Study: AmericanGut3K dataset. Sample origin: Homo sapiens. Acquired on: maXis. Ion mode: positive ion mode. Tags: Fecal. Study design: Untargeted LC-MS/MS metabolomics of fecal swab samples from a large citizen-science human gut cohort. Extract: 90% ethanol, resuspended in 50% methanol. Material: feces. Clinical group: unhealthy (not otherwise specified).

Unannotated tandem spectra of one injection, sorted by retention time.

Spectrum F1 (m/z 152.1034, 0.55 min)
89.0606 <100>, 90.0702 <5>, 91.0626 <12>, 110.0100 <6>,
121.0638 <11>, 128.0259 <6>, 133.0850 <18>, 135.0659 <4>,
136.0790 <3>, 152.1022 <8>

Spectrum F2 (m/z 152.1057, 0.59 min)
89.0594 <100>, 107.0672 <5>, 121.0609 <10>, 122.0674 <3>,
129.9715 <3>, 133.0880 <6>, 135.0589 <4>, 152.1044 <12>

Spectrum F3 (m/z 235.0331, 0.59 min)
124.9918 <7>, 129.9802 <4>, 137.0125 <5>, 161.0113 <6>,
163.0210 <11>, 177.0195 <9>, 188.1240 <7>, 189.0413 <8>,
190.0485 <4>, 202.9776 <9>, 207.0531 <100>, 208.0535 <6>,
212.9510 <6>, 212.9918 <9>, 223.0484 <6>, 225.0635 <22>,
230.9530 <7>, 231.0058 <6>

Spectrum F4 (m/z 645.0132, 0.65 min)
217.0983 <26>, 228.9722 <30>, 237.0137 <16>, 272.0044 <27>,
275.0659 <24>, 290.9253 <17>, 323.1022 <25>, 348.1749 <21>,
369.8802 <23>, 465.5248 <18>, 485.8944 <22>, 486.9139 <26>,
502.4245 <33>, 510.9564 <54>, 521.9739 <15>, 572.8685 <26>,
598.9685 <19>, 602.0305 <37>, 603.0207 <23>, 642.2060 <20>,
645.0070 <100>

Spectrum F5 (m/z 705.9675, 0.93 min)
333.8806 <9>, 367.1113 <8>, 373.9655 <5>, 396.1393 <7>,
414.8752 <6>, 438.9345 <6>, 518.5774 <8>, 574.6614 <6>,
601.9943 <8>, 620.1418 <7>, 622.0231 <6>, 631.0312 <9>,
643.9598 <17>, 644.0102 <100>, 644.6549 <4>, 645.0183 <7>,
645.0594 <9>, 658.4332 <5>, 663.8145 <5>, 675.7569 <4>,
685.9828 <5>

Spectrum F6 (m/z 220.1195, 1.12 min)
90.0530 <7>, 90.9756 <9>, 118.0414 <10>, 119.0494 <11>,
124.0777 <7>, 126.9939 <6>, 136.9348 <6>, 149.0399 <10>,
174.9660 <9>, 184.0967 <7>, 187.9334 <11>, 190.9625 <10>,
195.9961 <6>, 202.1031 <7>, 203.1085 <14>, 213.9787 <7>,
220.1206 <100>

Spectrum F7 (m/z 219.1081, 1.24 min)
90.0574 <34>, 113.0588 <18>, 125.9883 <11>, 130.0472 <16>,
149.0123 <12>, 154.9403 <16>, 156.9919 <23>, 163.0599 <18>,
177.0304 <21>, 188.9831 <15>, 191.0621 <11>, 194.9436 <12>,
197.0521 <27>, 202.1087 <13>, 211.9713 <31>, 212.9444 <18>,
216.7809 <15>, 217.1041 <100>

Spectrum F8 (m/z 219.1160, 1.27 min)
136.9308 <8>, 152.9371 <9>, 154.9463 <9>, 159.0049 <15>,
161.0174 <8>, 177.0183 <16>, 191.0587 <9>, 195.9413 <11>,
196.9361 <11>, 217.0768 <10>, 217.1038 <100>

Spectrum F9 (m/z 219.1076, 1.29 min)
100.0737 <8>, 105.0434 <7>, 107.0138 <6>, 159.0100 <4>,
177.0158 <7>, 177.0572 <6>, 188.0510 <9>, 194.9384 <5>,
195.9849 <8>, 199.9600 <9>, 202.0358 <6>, 217.1049 <100>

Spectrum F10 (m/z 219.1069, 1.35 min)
132.9034 <23>, 149.1302 <11>, 156.0659 <21>, 158.9978 <16>,
176.9912 <20>, 194.9381 <19>, 196.9921 <16>, 201.1307 <12>,
217.1048 <77>, 219.1073 <100>

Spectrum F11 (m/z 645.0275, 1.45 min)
93.0714 <48>, 125.0882 <60>, 128.9512 <42>, 289.3335 <67>,
294.0713 <54>, 366.9296 <48>, 398.8315 <58>, 398.9012 <46>,
436.8385 <46>, 476.8886 <46>, 510.7608 <48>, 551.8680 <69>,
599.0970 <42>, 603.0118 <40>, 622.0406 <100>, 641.5026 <60>

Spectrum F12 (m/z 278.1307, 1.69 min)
105.0667 <20>, 131.0540 <38>, 173.0576 <52>, 173.1434 <29>,
174.9843 <40>, 181.0398 <28>, 208.9575 <34>, 231.9304 <28>,
233.0721 <65>, 241.1787 <38>, 242.0267 <55>, 259.1140 <100>,
261.1219 <42>, 278.1283 <48>

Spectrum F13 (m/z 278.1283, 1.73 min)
82.8854 <8>, 109.1034 <12>, 116.0694 <9>, 136.0712 <14>,
160.0737 <10>, 166.0231 <11>, 171.0687 <10>, 194.9370 <9>,
204.9450 <6>, 245.0281 <10>, 245.0579 <12>, 254.8765 <8>,
259.1117 <100>, 260.1160 <11>, 262.1093 <5>, 274.8846 <6>

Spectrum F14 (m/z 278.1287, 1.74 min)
83.0818 <13>, 85.0663 <18>, 129.0610 <15>, 134.9761 <19>,
163.0217 <18>, 167.9149 <11>, 170.9268 <27>, 178.9479 <18>,
203.0244 <10>, 207.0546 <15>, 216.9275 <14>, 216.9670 <12>,
231.9399 <10>, 237.9379 <15>, 259.1154 <100>, 260.1122 <28>,
261.1185 <40>, 278.1307 <28>

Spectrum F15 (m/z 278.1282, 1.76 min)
113.0616 <46>, 134.9064 <42>, 136.0811 <27>, 158.9304 <38>,
233.0732 <45>, 251.0853 <77>, 253.9153 <34>, 256.9479 <46>,
259.1131 <100>, 261.1742 <46>

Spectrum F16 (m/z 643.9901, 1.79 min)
129.0624 <26>, 158.9006 <32>, 175.0347 <20>, 203.0559 <31>,
222.9769 <20>, 308.9963 <20>, 309.0284 <34>, 331.0590 <41>,
332.7877 <20>, 343.9738 <34>, 351.9630 <34>, 359.7844 <18>,
361.1411 <23>, 362.1499 <25>, 365.0442 <36>, 365.7850 <22>,
370.4016 <38>, 428.8431 <36>, 443.0464 <22>, 520.9373 <23>,
551.1606 <37>, 570.9563 <21>, 602.0298 <21>, 613.5126 <24>,
621.6519 <21>, 628.1060 <18>, 641.0054 <100>, 641.5153 <18>

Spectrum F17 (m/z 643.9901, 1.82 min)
111.0437 <58>, 196.1274 <44>, 226.9476 <40>, 235.9059 <35>,
270.9394 <32>, 299.7142 <48>, 339.0006 <47>, 345.9549 <29>,
374.9824 <32>, 380.7520 <44>, 393.9695 <37>, 410.9661 <32>,
419.9911 <31>, 433.1464 <63>, 458.9599 <27>, 478.8004 <47>,
490.7857 <37>, 514.8738 <58>, 541.1622 <31>, 581.9633 <40>,
599.7759 <29>, 601.1918 <29>, 602.0341 <50>, 604.9514 <29>,
606.0649 <29>, 618.8215 <44>, 641.0114 <100>, 641.4999 <45>

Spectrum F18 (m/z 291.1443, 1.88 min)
141.0027 <8>, 151.0818 <11>, 177.0725 <7>, 199.9636 <7>,
212.9742 <9>, 214.9881 <10>, 220.9472 <13>, 228.1990 <13>,
255.9138 <7>, 264.8606 <8>, 273.1334 <5>, 280.8982 <8>,
289.0834 <17>, 291.1407 <100>

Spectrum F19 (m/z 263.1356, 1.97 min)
261.1308 <100>, 263.1370 <35>

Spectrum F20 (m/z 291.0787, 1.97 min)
126.0243 <8>, 132.9585 <5>, 145.0155 <7>, 171.0114 <6>,
192.9800 <6>, 204.0098 <6>, 205.0162 <8>, 207.0576 <9>,
233.0629 <8>, 246.8556 <6>, 250.9633 <7>, 265.0719 <6>,
265.0985 <6>, 267.7672 <11>, 289.0870 <68>, 291.0762 <100>

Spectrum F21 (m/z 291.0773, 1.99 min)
133.0176 <3>, 137.9623 <4>, 148.0544 <5>, 163.0275 <4>,
170.0658 <4>, 205.0185 <4>, 219.0324 <7>, 222.0191 <3>,
223.9854 <4>, 227.1987 <9>, 231.0860 <8>, 232.0840 <7>,
239.0365 <5>, 256.1555 <3>, 266.8959 <3>, 274.1547 <5>,
282.0198 <4>, 289.0892 <100>

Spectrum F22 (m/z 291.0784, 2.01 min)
83.0478 <11>, 101.0178 <5>, 154.0553 <6>, 155.9742 <6>,
163.0252 <6>, 176.9622 <5>, 177.0481 <5>, 198.1229 <6>,
203.0591 <4>, 210.0728 <6>, 220.9620 <6>, 222.0720 <6>,
222.9895 <4>, 223.0188 <4>, 223.0415 <5>, 223.1131 <5>,
225.0655 <5>, 231.0862 <6>, 237.8866 <4>, 245.0451 <5>,
249.0397 <4>, 256.9900 <7>, 258.9326 <4>, 273.7643 <4>,
289.0925 <100>, 291.0804 <47>

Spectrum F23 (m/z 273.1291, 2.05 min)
156.0640 <31>, 167.0183 <12>, 173.0315 <16>, 179.1232 <24>,
191.9487 <13>, 209.0750 <18>, 215.0897 <13>, 218.0963 <13>,
219.1230 <16>, 221.0329 <14>, 221.0743 <19>, 240.1129 <18>,
245.0309 <11>, 255.1580 <13>, 273.1273 <100>

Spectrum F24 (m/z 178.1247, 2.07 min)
91.0553 <8>, 119.0516 <10>, 132.9888 <10>, 153.9332 <6>,
167.0222 <11>, 172.9560 <7>, 178.1225 <100>

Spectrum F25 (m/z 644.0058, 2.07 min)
131.8383 <4>, 239.0244 <8>, 248.9824 <4>, 258.9695 <7>,
267.9433 <5>, 286.9637 <6>, 330.9746 <4>, 363.1502 <7>,
422.7307 <6>, 435.9659 <5>, 471.5704 <5>, 483.2249 <4>,
499.7961 <9>, 507.2356 <4>, 518.8910 <5>, 523.0994 <7>,
524.2551 <7>, 525.9657 <5>, 538.0004 <5>, 554.9617 <6>,
564.6980 <5>, 565.1226 <5>, 576.9755 <6>, 581.9182 <5>,
591.3480 <4>, 604.9769 <4>, 606.8361 <7>, 622.7344 <5>,
644.0103 <100>

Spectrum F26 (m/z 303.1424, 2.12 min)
158.1184 <15>, 209.0051 <6>, 212.0532 <6>, 229.0587 <6>,
247.0430 <6>, 256.8868 <6>, 261.0279 <5>, 268.1208 <9>,
273.0908 <5>, 279.0168 <6>, 280.8740 <8>, 285.1265 <6>,
303.1442 <100>

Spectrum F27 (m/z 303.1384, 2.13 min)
98.9719 <6>, 111.0420 <11>, 153.0971 <8>, 158.1157 <8>,
186.0905 <8>, 200.1074 <7>, 216.1198 <7>, 231.0838 <8>,
238.1152 <9>, 239.0141 <7>, 255.0546 <10>, 267.1093 <8>,
273.0891 <7>, 285.1266 <10>, 301.1184 <5>, 303.1422 <100>

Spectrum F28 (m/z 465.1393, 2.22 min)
144.0832 <7>, 195.0563 <9>, 207.0672 <5>, 237.0693 <4>,
250.9425 <4>, 261.1442 <4>, 281.0886 <5>, 285.1287 <4>,
287.1232 <4>, 295.0553 <5>, 327.1589 <4>, 339.8177 <3>,
377.2261 <6>, 396.2831 <4>, 396.9836 <4>, 418.2449 <5>,
421.1078 <4>, 424.9497 <5>, 431.0089 <4>, 437.8120 <8>,
462.1016 <3>, 462.2044 <6>, 463.0840 <4>, 463.1179 <5>,
463.2090 <4>, 463.2475 <6>, 465.1367 <100>

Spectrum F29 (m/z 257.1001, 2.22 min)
107.0856 <5>, 123.0059 <5>, 126.0890 <6>, 144.0797 <5>,
196.0987 <5>, 224.9519 <7>, 235.0421 <7>, 239.7970 <7>,
242.1210 <5>, 248.9507 <5>, 250.9307 <5>, 257.0967 <100>

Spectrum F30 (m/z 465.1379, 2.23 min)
93.0722 <8>, 145.0537 <8>, 151.0233 <6>, 177.1117 <5>,
185.1251 <7>, 189.0435 <6>, 195.0628 <14>, 198.9353 <5>,
253.1029 <4>, 261.0799 <8>, 279.0632 <4>, 286.0615 <4>,
305.2400 <8>, 313.0640 <7>, 329.9451 <6>, 350.1189 <5>,
355.1520 <5>, 362.8106 <5>, 376.8814 <7>, 383.1930 <4>,
390.8416 <6>, 393.7735 <6>, 396.1407 <8>, 442.8482 <5>,
443.1429 <7>, 451.1736 <6>, 455.9903 <4>, 462.2195 <11>,
465.1366 <100>

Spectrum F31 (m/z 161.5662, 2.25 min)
114.0960 <14>, 126.0440 <46>, 127.0942 <8>, 135.0485 <10>,
139.0513 <100>, 146.0184 <7>, 148.0569 <24>

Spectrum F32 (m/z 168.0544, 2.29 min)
84.9600 <5>, 89.0626 <3>, 93.0720 <3>, 100.9912 <3>,
117.0387 <3>, 122.0154 <4>, 126.0424 <7>, 126.9878 <2>,
127.0468 <2>, 134.9741 <2>, 135.0461 <5>, 137.1248 <3>,
139.0513 <16>, 139.9745 <2>, 144.9882 <3>, 145.0510 <3>,
148.0609 <7>, 151.0975 <2>, 155.0467 <5>, 168.0546 <100>

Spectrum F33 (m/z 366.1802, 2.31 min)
134.1022 <10>, 134.9938 <7>, 142.9550 <5>, 146.0193 <5>,
152.0757 <7>, 154.9417 <4>, 163.1154 <6>, 189.0442 <7>,
255.0780 <7>, 288.7292 <7>, 301.0610 <6>, 321.1199 <27>,
324.2107 <6>, 328.1212 <7>, 339.2144 <4>, 340.0452 <5>,
342.0239 <5>, 347.1679 <100>, 348.1696 <13>, 349.0146 <5>,
349.1785 <10>, 349.2780 <13>, 350.1858 <5>, 359.1743 <8>,
362.9379 <4>, 364.0464 <9>, 364.1424 <5>, 366.1810 <62>

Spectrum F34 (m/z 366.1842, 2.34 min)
94.0630 <7>, 172.0366 <6>, 183.0248 <5>, 197.0719 <10>,
198.0675 <5>, 220.9362 <14>, 233.1082 <7>, 236.0653 <9>,
241.0619 <10>, 260.9258 <9>, 266.1068 <8>, 292.0156 <6>,
292.9210 <5>, 320.3150 <9>, 337.8719 <7>, 346.9091 <6>,
347.1677 <100>, 348.1212 <12>, 348.1773 <14>, 355.2134 <10>,
364.1652 <11>, 366.1857 <46>

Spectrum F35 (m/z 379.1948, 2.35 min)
128.0374 <7>, 131.9698 <5>, 136.0660 <5>, 156.0370 <7>,
179.0410 <5>, 191.0279 <5>, 215.0536 <5>, 229.2082 <7>,
245.1156 <5>, 257.1408 <6>, 293.9673 <5>, 300.8716 <5>,
303.1252 <7>, 317.1187 <4>, 321.2049 <6>, 333.1193 <5>,
351.9919 <5>, 352.1609 <7>, 359.9460 <4>, 360.9293 <7>,
361.1493 <24>, 371.1929 <6>, 377.1498 <10>, 379.1947 <100>

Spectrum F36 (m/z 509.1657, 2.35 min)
142.0592 <8>, 151.0316 <9>, 165.1301 <8>, 169.0376 <7>,
195.1246 <4>, 199.0908 <4>, 201.0886 <7>, 223.1316 <5>,
233.0695 <3>, 239.0822 <5>, 239.1454 <4>, 269.0486 <4>,
283.0390 <6>, 283.1081 <5>, 309.9825 <5>, 314.0117 <6>,
321.8096 <5>, 333.0776 <6>, 345.0351 <7>, 345.2437 <7>,
366.1542 <4>, 376.1601 <4>, 385.0898 <7>, 411.9230 <4>,
429.2019 <5>, 447.5223 <5>, 460.4775 <6>, 472.0080 <7>,
478.5354 <6>, 494.1221 <7>, 495.0979 <4>, 509.1663 <100>

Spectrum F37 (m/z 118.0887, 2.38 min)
105.5174 <4>, 113.9624 <4>, 118.0865 <100>

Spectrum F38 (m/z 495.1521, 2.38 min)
124.0169 <6>, 148.0669 <11>, 178.0518 <5>, 178.0932 <6>,
181.0969 <6>, 183.0783 <6>, 195.1585 <6>, 237.9474 <6>,
239.0824 <5>, 240.7678 <5>, 255.0665 <5>, 263.9489 <6>,
269.0347 <8>, 273.0997 <7>, 295.0134 <6>, 307.8899 <6>,
312.9924 <5>, 339.2258 <6>, 375.1948 <9>, 376.9714 <7>,
390.1194 <9>, 394.1427 <9>, 397.0646 <6>, 406.7379 <5>,
407.0840 <7>, 414.1121 <6>, 415.1989 <7>, 418.2122 <6>,
419.1485 <5>, 424.4026 <9>, 430.9572 <8>, 472.7938 <5>,
479.1996 <6>, 492.2233 <8>, 493.1737 <7>, 495.1516 <100>

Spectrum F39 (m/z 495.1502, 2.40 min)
89.0586 <12>, 131.0108 <7>, 134.0845 <9>, 177.0210 <9>,
183.0779 <11>, 185.8769 <14>, 190.9686 <7>, 199.8818 <12>,
235.0874 <12>, 245.0189 <9>, 261.0638 <10>, 275.0779 <7>,
281.1471 <8>, 304.1228 <9>, 327.1334 <9>, 330.2537 <7>,
333.0640 <8>, 341.0061 <7>, 351.1037 <9>, 357.0743 <9>,
360.1281 <7>, 363.1478 <7>, 363.8294 <9>, 368.0996 <10>,
373.1267 <8>, 375.2025 <24>, 376.0162 <8>, 394.7018 <11>,
408.8131 <7>, 417.2097 <7>, 428.4149 <10>, 439.8223 <10>,
451.8892 <9>, 475.1113 <8>, 493.2863 <8>, 495.1512 <100>

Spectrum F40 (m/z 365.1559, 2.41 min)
319.1374 <4>, 363.1619 <100>, 365.1561 <52>
